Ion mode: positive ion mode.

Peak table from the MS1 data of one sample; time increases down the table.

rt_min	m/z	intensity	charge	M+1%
11.95	440.355	3.9e1	-	-
11.95	244.888	3.0e0	-	-
11.96	379.305	3.7e1	-	-
11.96	114.017	5.1e0	-	-
11.96	295.891	3.0e0	-	-
11.97	410.351	3.9e1	-	-
11.97	143.960	2.8e1	-	-
11.97	454.293	3.8e1	-	-
11.97	111.983	1.3e1	-	-
11.98	160.973	9.1e0	-	-
12.00	100.012	1.3e1	-	-
12.00	112.961	9.4e0	-	-
12.00	490.259	8.1e0	-	-
12.01	424.364	2.4e1	-	-
12.01	241.888	2.3e1	-	-
12.01	101.008	1.3e1	-	-
12.02	112.518	2.0e1	-	-
12.02	165.986	1.7e1	-	-
12.02	158.005	1.2e1	-	-
12.02	598.295	7.4e0	-	-
12.02	102.033	6.1e0	-	-
12.03	366.324	4.3e1	-	-
12.03	101.065	7.1e0	-	-
12.03	114.968	5.3e0	-	-
12.03	256.906	4.1e0	-	-
12.05	163.994	6.1e0	-	-
12.05	127.962	4.1e0	-	-
12.06	262.152	7.1e0	-	-
12.07	100.016	1.4e1	-	-
12.07	110.518	8.1e0	-	-
12.08	138.981	1.0e1	-	-
12.08	188.979	5.1e0	-	-
12.08	151.103	3.0e0	-	-
12.08	169.976	8.1e0	-	-
12.08	303.898	5.1e0	-	-
12.08	313.901	5.1e0	-	-
12.09	111.522	3.2e1	-	-
12.09	115.967	2.4e1	-	-
12.09	112.968	9.1e0	-	-
12.09	305.278	6.1e0	-	-
12.09	160.975	5.1e0	-	-
12.10	141.960	4.3e1	-	-
12.10	313.241	1.8e1	-	-
12.10	101.070	9.1e0	-	-
12.11	371.279	1.4e1	-	-
12.11	101.007	7.1e0	-	-
12.11	103.511	4.1e0	-	-
12.11	108.020	4.1e0	-	-
12.13	380.342	3.1e1	-	-
12.13	101.967	5.1e0	-	-
12.13	176.969	4.1e0	-	-
12.13	327.258	1.1e1	-	-
12.13	367.322	8.1e0	-	-
12.13	114.018	6.5e0	-	-
12.13	108.962	5.1e0	-	-
12.13	306.272	3.0e0	-	-
12.14	142.956	8.3e0	-	-
12.15	336.303	2.8e1	-	-
12.15	446.330	9.1e0	-	-
12.15	114.015	8.1e0	-	-
12.16	154.976	2.0e1	-	-
12.16	459.330	1.2e1	-	-
12.16	183.957	5.1e0	-	-
12.16	112.409	3.0e0	-	-
12.17	313.231	1.5e1	-	-
12.18	357.264	3.7e1	-	-
12.18	143.962	3.1e1	-	-
12.19	172.000	6.1e0	-	-
12.19	542.415	5.1e0	-	-
12.19	143.038	4.1e0	-	-
12.19	129.957	3.0e0	-	-
12.19	101.511	1.0e1	-	-
12.19	125.966	8.1e0	-	-
12.19	507.289	6.1e0	-	-
12.20	445.315	2.1e1	-	-
12.20	165.989	1.5e1	-	-
12.20	291.258	1.2e1	-	-
12.20	111.870	4.1e0	-	-
12.21	113.014	2.5e1	-	-
12.21	179.999	3.0e0	-	-
12.21	351.324	3.0e0	-	-
12.22	156.989	1.2e1	-	-
12.22	102.954	3.0e0	-	-
12.23	349.296	1.4e1	-	-
12.23	195.997	9.0e0	-	-
12.23	109.521	4.1e0	-	-
12.24	284.919	1.1e1	-	-
12.24	381.335	8.1e0	-	-
12.24	130.005	7.1e0	-	-
12.24	110.524	5.8e0	-	-
12.24	282.912	5.2e0	-	-
12.24	481.369	3.0e0	-	-
12.25	184.987	3.9e1	-	-
12.25	415.311	1.5e1	-	-
12.25	117.957	9.1e0	-	-
12.25	178.987	9.1e0	-	-
12.25	100.956	5.1e0	-	-
12.26	115.964	3.1e1	-	-
12.26	454.297	2.8e1	-	-
12.26	277.187	1.3e1	-	-
12.26	112.299	3.0e0	-	-
12.27	522.361	2.5e1	-	-
12.27	100.013	1.2e1	-	-
12.28	166.959	4.1e0	-	-
12.29	154.974	1.5e1	-	-
12.29	185.996	6.5e0	-	-
12.30	128.956	2.8e1	-	-
12.30	112.087	4.1e0	-	-
12.30	149.953	4.1e0	-	-
12.30	140.995	2.8e1	-	-
12.30	579.291	1.3e1	-	-
12.31	102.014	4.8e0	-	-
12.32	112.517	2.3e1	-	-
12.33	111.900	4.1e0	-	-
12.34	165.990	1.5e1	-	-
12.34	149.991	7.1e0	-	-
12.34	159.986	6.5e0	-	-
12.35	159.974	1.3e1	-	-
12.35	145.959	2.0e1	-	-
12.35	128.953	1.9e1	-	-
12.35	144.979	1.2e1	-	-
12.35	366.325	6.1e0	-	-
12.37	327.255	9.1e0	-	-
12.37	371.272	8.1e0	-	-
12.37	110.972	4.8e0	-	-
12.38	111.521	4.2e1	-	-
12.39	242.890	7.1e0	-	-
12.39	102.088	5.8e0	-	-
12.40	143.967	3.4e1	-	-
12.40	101.073	1.5e1	-	-
12.40	100.010	1.2e1	-	-
12.40	100.956	6.1e0	-	-
12.40	112.584	5.1e0	-	-
12.41	213.886	6.1e0	-	-
12.41	128.955	2.1e1	-	-
12.41	258.881	1.0e1	-	-
12.41	156.995	6.3e0	-	-
12.42	169.980	6.1e0	-	-
12.42	102.022	5.1e0	-	-
12.43	101.068	1.2e1	-	-
12.43	125.969	1.0e1	-	-
12.43	130.005	1.0e1	-	-
12.43	109.967	5.1e0	-	-
12.43	108.522	4.1e0	-	-
12.43	161.978	4.1e0	-	-
12.43	108.020	3.0e0	-	-
12.44	130.972	1.7e1	-	-
12.45	102.126	6.1e0	-	-
12.45	171.978	5.1e0	-	-
12.45	118.957	3.0e0	-	-
12.46	524.334	7.1e0	-	-
12.46	473.365	7.1e0	-	-
12.46	165.986	1.7e1	-	-
12.46	101.505	9.1e0	-	-
12.47	144.986	1.5e1	-	-
12.47	213.892	9.1e0	-	-
12.47	108.962	6.1e0	-	-
12.47	109.022	5.1e0	-	-
12.48	113.018	3.0e1	-	-
12.48	187.979	3.0e0	-	-
12.49	301.134	9.9e0	-	-
12.50	111.699	3.0e0	-	-
12.51	108.024	5.1e0	-	-
12.51	394.342	3.0e0	-	-
12.52	153.982	9.5e0	-	-
12.52	110.520	6.1e0	-	-
12.55	158.001	1.2e1	-	-
12.55	259.896	5.1e0	-	-
12.55	127.966	4.1e0	-	-
12.56	101.011	1.2e1	-	-
12.56	137.961	1.1e1	-	-
12.56	130.017	5.1e0	-	-
12.57	438.356	3.0e0	-	-
12.57	140.999	2.7e1	-	-
12.57	109.516	3.5e0	-	-
12.58	149.025	3.3e1	-	-
12.58	101.505	1.0e1	-	-
12.58	111.972	9.2e0	-	-
12.58	101.968	5.4e0	-	-
12.58	144.956	5.1e0	-	-
12.59	114.014	9.7e0	-	-
12.60	155.973	4.1e0	-	-
12.62	178.991	9.7e0	-	-
12.62	285.899	5.5e0	-	-
12.63	203.967	3.0e0	-	-
12.63	114.082	3.0e0	-	-
12.65	101.508	8.4e0	-	-
12.65	518.380	3.0e0	-	-
12.66	100.961	1.1e1	-	-
12.66	195.992	9.1e0	-	-
12.66	109.520	5.0e0	-	-
12.67	182.968	4.0e1	-	-
12.67	149.026	2.1e1	-	-
12.67	101.071	1.5e1	-	-
12.68	100.013	2.3e1	-	-
12.68	110.977	3.7e0	-	-
12.69	496.434	5.1e0	-	-
12.70	101.008	7.1e0	-	-
12.70	510.285	6.5e0	-	-
12.70	114.013	5.1e0	-	-
